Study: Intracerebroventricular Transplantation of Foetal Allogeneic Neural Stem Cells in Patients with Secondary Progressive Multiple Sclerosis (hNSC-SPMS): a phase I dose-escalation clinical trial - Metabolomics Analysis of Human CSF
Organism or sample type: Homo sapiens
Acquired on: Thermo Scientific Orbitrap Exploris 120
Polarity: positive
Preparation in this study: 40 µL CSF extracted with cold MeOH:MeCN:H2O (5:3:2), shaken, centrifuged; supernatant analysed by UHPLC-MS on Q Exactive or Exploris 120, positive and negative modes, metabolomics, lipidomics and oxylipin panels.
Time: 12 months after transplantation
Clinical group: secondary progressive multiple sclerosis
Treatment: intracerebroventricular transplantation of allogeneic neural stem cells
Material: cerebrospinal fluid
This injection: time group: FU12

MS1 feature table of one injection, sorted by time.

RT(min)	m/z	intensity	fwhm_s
2.14	496.340	3.1e5	2
2.14	301.075	2.7e5	1
2.14	241.074	2.7e5	1
2.14	209.154	2.0e5	1
2.14	385.167	1.5e5	1
2.14	820.622	8.9e4	14
2.14	163.990	6.9e4	4
2.14	151.075	5.8e4	2
2.14	89.008	5.6e4	4
2.14	87.004	5.6e4	2
2.15	113.964	7.0e5	3
2.15	113.071	4.2e5	2
2.15	304.300	3.9e5	2
2.15	83.060	2.9e5	2
2.15	258.279	2.6e5	2
2.15	99.014	2.3e5	4
2.15	776.233	2.1e5	8
2.15	406.338	1.1e5	8
2.15	100.112	7.7e4	8
2.15	111.519	5.4e4	2
2.15	486.113	5.3e4	3
2.15	299.104	5.9e5	1
2.15	105.954	3.5e5	6
2.15	192.138	2.2e5	1
2.15	299.183	1.6e5	4
2.15	215.164	1.4e5	1
2.15	197.154	9.8e4	1
2.15	370.309	8.4e4	5
2.15	384.827	5.1e4	3
2.15	366.307	4.8e4	3
2.16	431.068	3.4e5	2
2.16	118.528	2.2e5	4
2.16	97.514	2.0e5	8
2.16	124.087	1.8e5	4
2.16	449.079	1.2e5	2
2.16	433.065	9.0e4	2
2.16	359.029	8.6e4	1
2.16	77.999	8.1e4	2
2.16	783.188	6.3e4	11
2.16	181.122	5.7e4	2
2.16	112.520	5.1e4	2
2.16	365.299	4.7e4	7
2.16	123.964	7.5e5	4
2.16	103.955	6.3e5	1
2.16	110.522	5.4e5	3
2.16	489.071	3.6e5	2
2.16	409.256	1.1e5	3
2.16	243.196	5.2e4	2
2.16	344.289	4.8e4	2
2.16	225.148	5.6e5	1
2.16	165.139	1.6e5	2
2.16	357.302	1.4e5	3
2.16	370.811	5.0e4	2
2.17	111.117	5.8e5	1
2.17	311.185	4.2e5	1
2.17	782.061	3.5e5	4
2.17	329.005	3.2e5	1
2.17	327.008	3.2e5	1
2.17	176.107	3.2e5	1
2.17	356.294	9.8e4	6
2.17	171.138	9.4e4	3
2.17	69.070	7.6e4	2
2.17	350.294	7.4e4	3
2.17	173.165	6.2e5	1
2.17	770.568	4.0e5	4
2.17	783.070	3.0e5	4
2.17	769.561	3.0e5	9
2.17	795.069	2.9e5	4
2.17	781.053	2.7e5	3
2.17	793.559	1.9e5	3
2.17	785.085	1.8e5	4
2.17	808.077	1.6e5	4
2.17	797.085	1.6e5	2
2.17	704.193	9.6e4	3
2.17	780.191	9.1e4	2
2.17	112.528	8.4e4	5
2.17	277.201	6.3e4	3
2.17	709.148	5.7e4	3
2.17	821.084	5.5e4	2
2.17	819.069	4.6e4	3
2.18	269.128	3.5e5	1
2.18	407.346	8.4e4	5
2.18	793.054	5.8e4	1
2.18	209.154	4.2e5	1
2.18	90.008	1.0e5	2
2.18	397.835	7.0e4	5
2.19	113.071	7.3e5	1
2.19	124.087	7.1e5	2
2.19	83.060	3.2e5	1
2.19	613.851	2.1e5	1
2.19	398.842	6.0e4	4
2.19	393.330	5.6e4	7
2.19	299.149	7.7e5	1
2.19	295.118	7.5e5	1
2.19	453.168	6.9e5	1
2.19	165.076	5.3e5	1
2.19	488.301	5.2e5	1
2.19	135.080	4.5e5	1
2.19	276.096	4.2e5	1
2.19	505.181	2.8e5	1
2.19	494.254	2.3e5	1
2.19	515.136	1.5e5	1
2.19	483.249	1.2e5	1
2.19	264.588	9.7e4	1
2.19	256.582	7.6e4	1
2.20	119.085	7.5e5	2
2.20	373.081	6.5e5	1
2.20	356.069	5.3e5	1
2.20	357.067	3.8e5	1
2.20	391.091	1.9e5	1
2.20	243.522	1.4e5	1
2.20	223.009	1.4e5	1
2.20	408.118	1.3e5	1
2.20	151.112	1.2e5	2
2.20	445.011	7.6e4	2
2.20	295.190	6.0e5	1
2.20	271.188	4.0e5	1
2.20	174.128	1.7e5	27
2.20	69.045	6.8e4	6
2.20	211.169	6.8e4	4
2.20	627.865	6.6e4	1
2.20	779.232	5.7e4	8
2.20	227.201	6.5e4	1
2.20	357.803	4.8e4	4
2.21	172.170	1.3e5	1
2.21	171.138	1.2e5	1
2.21	90.008	1.2e5	2
2.21	111.522	8.1e4	2
2.21	433.265	4.9e4	4
2.21	116.053	7.9e5	1
2.21	185.136	6.2e5	1
2.21	167.125	3.1e5	1
2.21	298.347	7.7e4	2
2.21	130.522	7.2e4	4
2.21	798.538	6.2e4	5
2.22	769.561	2.5e5	4
2.22	413.288	1.2e5	1
2.22	792.553	5.7e4	3
2.22	373.295	5.2e4	1
2.22	350.294	4.7e4	3
2.22	201.185	8.6e4	1
2.22	810.092	6.5e4	4
2.23	114.074	6.9e5	1
2.23	167.055	2.8e5	2
2.23	179.107	1.9e5	1
2.23	149.045	1.8e5	1
2.23	190.071	1.5e5	1
2.23	189.092	7.3e4	1
2.23	137.133	1.3e5	1
2.24	784.078	2.4e5	12
2.24	407.757	2.3e5	6
2.24	323.147	1.1e5	1
2.25	808.077	1.5e5	4
2.25	329.269	1.4e5	1
2.25	369.261	1.3e5	1
2.25	807.069	1.1e5	4
2.25	432.764	8.5e4	5
2.25	821.589	8.2e4	2
2.25	850.252	7.5e4	8
2.25	812.553	5.4e4	5
2.25	103.955	6.6e5	6
2.25	105.954	2.9e5	2
2.25	782.061	2.6e5	4
2.25	770.568	2.6e5	12
2.25	90.008	9.4e4	2
2.25	786.538	8.0e4	7
2.25	384.325	6.2e4	4
2.25	111.020	7.9e5	10
2.25	799.544	7.6e4	8
2.26	281.138	1.6e5	1
2.26	505.087	1.3e5	2
2.26	99.512	1.1e5	8
2.26	235.133	1.8e5	1
2.26	257.115	1.5e5	1
2.26	787.038	8.3e4	5
2.26	786.031	6.1e4	5
2.26	558.135	5.6e4	2
2.26	522.356	5.1e4	5
2.27	141.959	7.9e5	2
2.27	298.082	7.6e5	1
2.27	224.063	7.0e5	1
2.27	299.062	6.0e5	1
2.27	281.051	2.8e5	1
2.27	159.969	2.8e5	1
2.27	322.078	2.1e5	1
2.27	180.990	1.6e5	1
2.27	369.012	1.4e5	1
2.27	300.061	1.3e5	1
2.27	315.093	1.2e5	1
2.27	264.090	9.1e4	1
2.27	186.981	8.2e4	9
2.27	138.995	8.2e4	1
2.27	563.791	6.6e4	1
2.27	300.078	6.6e4	1
2.27	817.592	6.0e4	2
2.27	402.358	4.8e4	2
2.27	226.060	4.7e4	1
2.27	124.087	2.9e5	2
2.27	113.071	2.5e5	2
2.27	83.060	1.9e5	2
2.27	332.120	1.7e5	1
2.27	339.072	1.4e5	1
2.27	338.074	1.4e5	2
2.27	327.253	1.1e5	3
2.27	813.054	5.6e4	4
2.28	367.246	2.1e5	3
2.28	179.154	1.7e5	1
2.28	329.230	9.6e4	2
2.28	252.120	9.4e4	1
2.28	433.047	9.1e4	1
2.28	800.047	7.4e4	6
2.28	307.188	5.2e4	2
2.28	103.956	5.6e5	1
2.28	420.764	2.1e5	8
2.28	415.037	6.0e4	3
2.28	851.252	5.2e4	4
2.29	795.069	2.7e5	8
2.29	299.258	1.8e5	1
2.29	281.248	1.3e5	1
2.29	324.326	8.2e4	3
2.29	111.522	7.5e4	5
2.29	277.177	7.3e4	2
2.29	237.185	6.7e4	1
2.29	113.017	4.9e4	6
2.29	855.207	4.9e4	9
2.29	264.035	3.3e5	1
2.29	753.589	4.9e4	5
2.29	563.090	4.3e5	1
2.29	391.091	3.4e5	1
2.29	558.135	3.0e5	1
2.29	195.102	2.2e5	1
2.29	781.054	2.1e5	8
2.29	523.098	1.4e5	1
2.29	199.169	7.2e4	2
2.30	209.154	4.2e5	1
2.30	465.110	8.1e5	1
2.30	90.008	8.2e4	1
2.31	225.043	1.4e5	1
2.31	248.059	9.1e4	2
2.31	322.078	7.2e4	2
2.31	361.558	5.6e4	2
2.31	426.358	5.4e4	2
2.31	833.652	5.0e4	7
2.31	315.093	3.8e5	1
2.31	644.190	2.8e5	2
2.31	355.070	2.0e5	2
2.31	509.074	7.4e4	1
2.31	260.018	7.1e4	1
2.32	103.956	7.4e5	3
2.32	688.162	7.2e5	3
2.32	291.196	6.6e5	1
2.32	276.159	4.0e5	1
2.32	693.117	3.6e5	3
2.32	332.331	2.0e5	4
2.32	926.249	1.7e5	5
2.32	595.137	1.5e5	2
2.32	473.040	1.3e5	1
2.32	797.085	1.3e5	8
2.32	99.014	9.4e4	5
2.32	253.180	5.9e4	1
2.32	633.151	5.4e5	2
2.32	105.954	3.1e5	3
2.32	314.342	2.3e5	5
2.32	485.113	2.0e5	1
2.32	931.205	1.4e5	4
2.32	451.058	1.4e5	1
2.33	628.195	7.5e5	2
2.33	649.146	6.7e4	2
2.33	357.049	2.4e5	1
2.33	327.214	9.0e4	4
2.33	90.008	5.2e4	1
2.34	429.089	5.5e5	1
2.34	407.183	9.9e4	1
2.35	171.095	1.3e5	1
2.35	419.183	4.5e5	1
2.35	414.228	4.4e5	1
2.35	864.267	9.4e4	5
2.36	105.954	3.5e5	2
2.36	795.573	3.5e5	8
2.36	912.197	5.2e4	3
2.36	209.154	2.6e5	1
2.36	387.272	1.1e5	1
2.37	343.246	2.0e5	1
2.37	637.109	1.9e5	3
2.37	579.106	7.9e4	2
2.37	639.107	5.5e4	3
2.37	267.172	7.4e5	1
2.37	289.154	4.0e5	1
2.37	299.219	2.3e5	1
2.37	211.109	1.1e5	1
2.37	347.196	1.1e5	1
2.37	821.085	7.8e4	4
2.37	325.214	7.1e4	1
2.37	330.181	4.7e4	1
2.38	111.020	4.0e5	2
2.38	249.185	3.2e5	1
2.38	796.077	2.4e5	7
2.38	808.077	1.7e5	8
2.38	807.069	1.3e5	3
2.38	819.574	7.9e4	5
2.38	745.154	7.0e4	2
2.38	870.224	5.9e4	6
2.38	727.144	5.6e4	2
2.38	90.977	4.7e5	10
2.38	235.169	3.5e5	1
2.38	241.177	2.2e5	1
2.38	869.223	6.3e4	6
2.38	762.181	4.9e4	2
2.38	355.284	2.7e5	1
2.38	559.132	2.5e5	2
2.38	554.176	2.0e5	2
2.38	487.092	1.5e5	1
2.38	865.268	7.7e4	3
2.38	556.173	6.7e4	1
2.38	482.137	5.7e4	2
2.38	381.261	4.9e4	1
2.39	397.293	7.1e5	1
2.39	113.071	4.1e5	1
2.39	124.087	3.4e5	1
2.39	357.300	3.1e5	1
2.39	87.092	7.3e4	3
2.39	365.136	8.9e4	2
2.39	632.154	7.7e4	1
2.40	417.345	2.9e5	1
2.40	818.568	1.0e5	3
2.40	851.558	8.3e4	4
2.40	294.939	5.0e4	4
2.40	832.584	7.5e5	2
2.40	298.082	6.4e5	1
2.40	149.045	5.3e5	2
2.40	479.081	5.3e5	1
2.40	406.138	4.9e5	1
2.40	804.552	3.8e5	2
2.40	190.071	3.5e5	2
2.40	443.031	3.4e5	1
2.40	849.543	2.2e5	2
2.40	856.583	2.2e5	2
2.40	876.571	1.9e5	3
2.40	415.087	1.9e5	1
2.40	158.964	1.8e5	5
2.40	741.196	1.8e5	1
2.40	816.588	1.7e5	2
2.40	135.003	1.6e5	1
2.40	790.573	1.5e5	2
2.40	814.573	1.4e5	2
2.40	874.555	1.1e5	5
2.40	788.557	1.1e5	2
2.40	362.927	1.1e5	4
2.40	375.095	9.0e4	1
2.40	756.552	8.5e4	1
2.40	140.068	7.9e4	1
2.40	393.106	7.6e4	1
2.40	433.076	7.3e4	1
2.40	916.526	6.9e4	2
2.40	819.608	6.6e4	4
2.40	764.557	6.0e4	1
2.40	751.573	5.7e4	1
2.40	168.055	5.6e4	1
2.40	270.978	5.6e4	1
2.40	900.571	5.4e4	4
2.40	835.665	5.1e4	2
2.40	338.109	4.7e4	1
2.41	355.284	4.9e5	1
2.41	111.020	2.6e5	3
2.42	239.095	6.0e5	1
2.42	383.204	2.4e5	1
2.42	271.227	7.6e4	1
2.42	80.037	2.0e5	3
2.42	99.013	5.5e4	1
2.43	316.092	1.1e5	2
2.43	315.093	7.4e5	2
2.43	730.152	6.6e5	4
2.43	539.129	6.5e5	1
2.43	637.109	5.6e5	1
2.43	308.026	5.3e5	3
2.43	359.029	5.3e5	3
2.43	322.078	4.8e5	2
2.43	729.230	4.0e5	4
2.43	447.100	3.3e5	2
2.43	281.051	2.9e5	3
2.43	300.061	2.8e5	2
2.43	691.139	2.5e5	3
2.43	449.114	2.2e5	2
2.43	341.018	2.0e5	2
2.43	249.058	1.6e5	2
2.43	727.140	1.6e5	3
2.43	693.141	1.5e5	3
2.43	301.059	1.3e5	3
2.43	264.090	1.1e5	2
2.43	73.047	1.1e5	2
2.43	282.051	1.0e5	2
2.43	733.148	1.0e5	4
2.43	207.032	9.4e4	2
2.44	382.045	4.1e5	2
2.44	692.146	2.5e5	2
2.44	370.057	2.2e5	3
2.44	373.081	1.9e5	2
2.44	706.245	1.7e5	3
2.44	225.043	1.5e5	3
2.44	843.144	1.4e5	4
